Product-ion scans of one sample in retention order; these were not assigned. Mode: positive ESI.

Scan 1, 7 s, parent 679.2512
- ion 337.1048: 52
- ion 338.1089: 11
- ion 365.1355: 100
- ion 366.1409: 26

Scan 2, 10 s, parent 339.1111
- ion 105.0337: 32
- ion 149.0582: 9
- ion 163.0752: 26
- ion 215.0217: 8
- ion 337.1051: 100
- ion 339.1111: 5

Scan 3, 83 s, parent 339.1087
- ion 105.0329: 22
- ion 131.0002: 6
- ion 149.0139: 9
- ion 163.0736: 15
- ion 285.0623: 5
- ion 337.1037: 100

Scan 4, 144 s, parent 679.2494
- ion 337.1036: 55
- ion 338.1042: 10
- ion 365.1340: 100
- ion 366.1375: 24

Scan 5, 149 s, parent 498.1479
- ion 133.0484: 5
- ion 153.0532: 22
- ion 154.0601: 7
- ion 167.0703: 4
- ion 170.0559: 10
- ion 185.0794: 100
- ion 186.0817: 10
- ion 194.0553: 7
- ion 197.0781: 4
- ion 209.0792: 9
- ion 227.0888: 9
- ion 403.0865: 5

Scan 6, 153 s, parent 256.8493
- ion 103.0561: 6
- ion 105.0334: 11
- ion 105.0685: 15
- ion 107.0491: 11
- ion 133.0634: 21
- ion 137.0595: 100
- ion 138.0618: 12
- ion 143.0930: 8
- ion 145.0452: 8
- ion 149.0108: 5
- ion 163.0773: 7
- ion 165.0886: 7
- ion 202.1072: 9

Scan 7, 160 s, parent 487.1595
- ion 149.0587: 5
- ion 197.0117: 5
- ion 209.0779: 36
- ion 210.0755: 9
- ion 216.1210: 10
- ion 229.1545: 6
- ion 265.1510: 10
- ion 267.0517: 6
- ion 301.0712: 100
- ion 302.0735: 12
- ion 303.0688: 8
- ion 454.2591: 6

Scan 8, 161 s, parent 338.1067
- ion 105.0334: 39
- ion 120.0794: 86
- ion 175.0834: 44
- ion 180.0969: 28
- ion 338.1056: 100

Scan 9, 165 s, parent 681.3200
- ion 180.1010: 17
- ion 235.1070: 16
- ion 260.0915: 5
- ion 295.1285: 21
- ion 337.1028: 52
- ion 338.1051: 9
- ion 365.1331: 100
- ion 366.1382: 18

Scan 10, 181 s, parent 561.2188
- ion 213.0409: 9
- ion 231.0522: 43
- ion 249.0633: 95
- ion 250.0667: 8
- ion 337.1025: 14
- ion 387.1305: 100
- ion 388.1342: 18
- ion 389.1357: 5
- ion 405.1387: 5
- ion 527.1561: 5

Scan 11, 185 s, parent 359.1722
- ion 105.0329: 26
- ion 163.0744: 23
- ion 181.0524: 4
- ion 199.0630: 21
- ion 215.0588: 7
- ion 217.0730: 80
- ion 218.0781: 8
- ion 233.0682: 19
- ion 235.0835: 100
- ion 236.0854: 7
- ion 253.0946: 5

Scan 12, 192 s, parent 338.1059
- ion 105.0302: 17
- ion 120.0808: 14
- ion 130.9983: 15
- ion 153.0931: 17
- ion 181.0570: 15
- ion 197.0120: 14
- ion 209.1246: 23
- ion 234.0803: 17
- ion 235.0864: 16
- ion 291.1637: 15
- ion 338.1059: 100

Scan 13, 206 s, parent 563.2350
- ion 227.0592: 4
- ion 245.0684: 12
- ion 247.0918: 10
- ion 263.0790: 21
- ion 301.0938: 33
- ion 302.0972: 6
- ion 319.1045: 100
- ion 320.1081: 14
- ion 563.2360: 7

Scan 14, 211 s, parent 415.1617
- ion 167.0678: 4
- ion 173.0577: 7
- ion 189.0415: 4
- ion 205.0842: 5
- ion 209.0465: 6
- ion 217.0835: 5
- ion 227.0578: 27
- ion 245.0676: 90
- ion 246.0714: 7
- ion 263.0783: 100
- ion 264.0806: 9
- ion 281.0894: 6
- ion 415.1611: 7

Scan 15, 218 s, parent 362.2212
- ion 89.0597: 9
- ion 105.0328: 78
- ion 106.0375: 7
- ion 163.0747: 100
- ion 164.0772: 12
- ion 181.0504: 6
- ion 215.0173: 5
- ion 233.0918: 10
- ion 245.0684: 8
- ion 285.0623: 5
- ion 345.1767: 22

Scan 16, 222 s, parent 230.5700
- ion 77.0387: 7
- ion 95.0485: 12
- ion 105.0331: 100
- ion 106.0369: 9
- ion 149.0586: 47
- ion 150.0616: 7
- ion 160.9895: 15
- ion 163.0258: 6
- ion 179.0001: 34
- ion 181.0375: 4
- ion 197.0105: 61
- ion 198.0135: 6
- ion 215.0209: 95
- ion 216.0245: 7

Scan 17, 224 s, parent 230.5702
- ion 77.0385: 9
- ion 95.0483: 13
- ion 105.0330: 100
- ion 106.0366: 11
- ion 117.0005: 4
- ion 149.0582: 44
- ion 150.0620: 7
- ion 160.9893: 9
- ion 163.0267: 6
- ion 178.9999: 31
- ion 197.0107: 51
- ion 198.0143: 4
- ion 215.0211: 85
- ion 216.0242: 8

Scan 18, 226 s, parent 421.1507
- ion 105.0328: 7
- ion 149.0583: 14
- ion 211.0616: 11
- ion 215.0220: 7
- ion 217.0747: 5
- ion 229.0731: 38
- ion 247.0838: 100
- ion 248.0857: 9
- ion 285.0631: 5
- ion 421.1507: 16

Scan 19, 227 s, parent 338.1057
- ion 97.0648: 25
- ion 105.0321: 80
- ion 120.0827: 36
- ion 136.0417: 26
- ion 149.0969: 35
- ion 160.9925: 40
- ion 197.0090: 56
- ion 215.0243: 100
- ion 229.0656: 36
- ion 230.0697: 54
- ion 233.0311: 25
- ion 247.0841: 49
- ion 267.0504: 54
- ion 285.0643: 61
- ion 299.0529: 35
- ion 318.2010: 64
- ion 321.2182: 27
- ion 338.1062: 94

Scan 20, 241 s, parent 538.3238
- ion 89.0567: 8
- ion 133.0834: 9
- ion 147.1137: 6
- ion 149.0568: 9
- ion 225.0775: 13
- ion 241.0720: 10
- ion 243.0424: 6
- ion 243.0897: 31
- ion 259.0816: 11
- ion 261.0977: 100
- ion 263.1049: 7
- ion 265.0971: 5
- ion 272.0625: 5
- ion 277.0921: 6
- ion 285.0579: 6
- ion 333.1344: 6
- ion 337.1015: 20
- ion 353.0898: 9
- ion 389.0849: 7
- ion 535.2816: 22
- ion 536.2925: 8
- ion 536.3221: 8

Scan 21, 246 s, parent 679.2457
- ion 337.1026: 58
- ion 338.1081: 14
- ion 365.1344: 100
- ion 366.1367: 22

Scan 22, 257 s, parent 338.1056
- ion 84.0807: 14
- ion 105.0403: 13
- ion 129.0998: 14
- ion 145.0993: 17
- ion 147.1172: 12
- ion 153.0906: 13
- ion 193.1190: 16
- ion 197.0107: 22
- ion 215.0214: 31
- ion 271.0832: 13
- ion 285.0646: 13
- ion 289.0951: 17
- ion 335.1789: 24
- ion 336.1851: 100
- ion 338.1077: 54

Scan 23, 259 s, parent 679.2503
- ion 335.1808: 5
- ion 337.1026: 50
- ion 338.1039: 13
- ion 365.1335: 100
- ion 365.1899: 4
- ion 366.1360: 27

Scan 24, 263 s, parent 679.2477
- ion 337.1023: 45
- ion 338.1037: 10
- ion 365.1333: 100
- ion 366.1363: 21

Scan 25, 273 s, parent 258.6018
- ion 105.0330: 100
- ion 106.0362: 9
- ion 160.9885: 5
- ion 163.0735: 30
- ion 164.0782: 7
- ion 179.0005: 11
- ion 197.0110: 28
- ion 215.0216: 35

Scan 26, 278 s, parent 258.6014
- ion 85.0282: 11
- ion 95.0474: 6
- ion 105.0325: 94
- ion 105.0692: 4
- ion 106.0353: 13
- ion 131.0001: 5
- ion 144.1012: 4
- ion 160.9906: 15
- ion 162.1117: 8
- ion 163.0742: 37
- ion 164.0764: 7
- ion 179.0008: 37
- ion 180.0026: 4
- ion 191.0573: 5
- ion 197.0101: 69
- ion 215.0211: 100
- ion 216.0239: 13
- ion 233.0303: 9

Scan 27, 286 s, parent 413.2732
- ion 91.0549: 5
- ion 95.0515: 6
- ion 99.0811: 5
- ion 105.0329: 24
- ion 109.0998: 6
- ion 112.0835: 8
- ion 113.0568: 6
- ion 143.1062: 6
- ion 144.1010: 27
- ion 145.1038: 7
- ion 147.1135: 8
- ion 149.0577: 100
- ion 150.0639: 8
- ion 158.0895: 11
- ion 159.0649: 10
- ion 165.1262: 8
- ion 169.0972: 6
- ion 175.1098: 6
- ion 186.1215: 31
- ion 193.1169: 8
- ion 203.1495: 48
- ion 204.1493: 6
- ion 210.1468: 10
- ion 211.1443: 7
- ion 215.0225: 6
- ion 247.0827: 6
- ion 247.1175: 7
- ion 262.1754: 13
- ion 308.1852: 6
- ion 336.2184: 11
- ion 354.2281: 6
- ion 369.1891: 7
- ion 378.2403: 6
- ion 387.2057: 5
- ion 411.2316: 12
- ion 413.2729: 52

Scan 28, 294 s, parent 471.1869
- ion 121.0988: 5
- ion 125.0947: 10
- ion 133.1010: 6
- ion 135.1148: 9
- ion 158.1493: 11
- ion 159.1176: 5
- ion 167.1041: 7
- ion 215.0195: 6
- ion 227.0571: 28
- ion 227.1247: 9
- ion 233.0744: 11
- ion 241.0707: 7
- ion 245.0669: 81
- ion 245.1358: 5
- ion 246.0695: 9
- ion 259.0859: 6
- ion 261.1050: 34
- ion 262.1137: 6
- ion 263.0779: 97
- ion 264.0810: 8
- ion 273.1368: 7
- ion 283.0764: 6
- ion 301.0937: 100
- ion 302.0969: 5
- ion 319.1049: 45
- ion 320.1067: 11
- ion 341.1477: 6
- ion 453.1809: 5
- ion 469.2408: 12
- ion 471.1888: 97

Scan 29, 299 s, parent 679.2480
- ion 285.0990: 9
- ion 337.1026: 57
- ion 338.1052: 9
- ion 351.2091: 8
- ion 365.1337: 100
- ion 366.1365: 20
- ion 367.1150: 11

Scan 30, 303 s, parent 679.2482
- ion 337.1023: 54
- ion 338.1053: 9
- ion 365.1339: 100
- ion 366.1381: 23
- ion 387.2057: 9

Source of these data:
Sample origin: Homo sapiens
MS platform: maXis
Preparation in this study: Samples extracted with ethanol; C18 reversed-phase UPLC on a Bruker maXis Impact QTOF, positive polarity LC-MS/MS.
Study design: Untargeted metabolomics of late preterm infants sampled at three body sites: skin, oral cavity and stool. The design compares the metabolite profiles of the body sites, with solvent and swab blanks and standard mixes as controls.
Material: feces
Method: C18 RP-UPLC maXis Impact positive mode
Clinical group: healthy late preterm infant
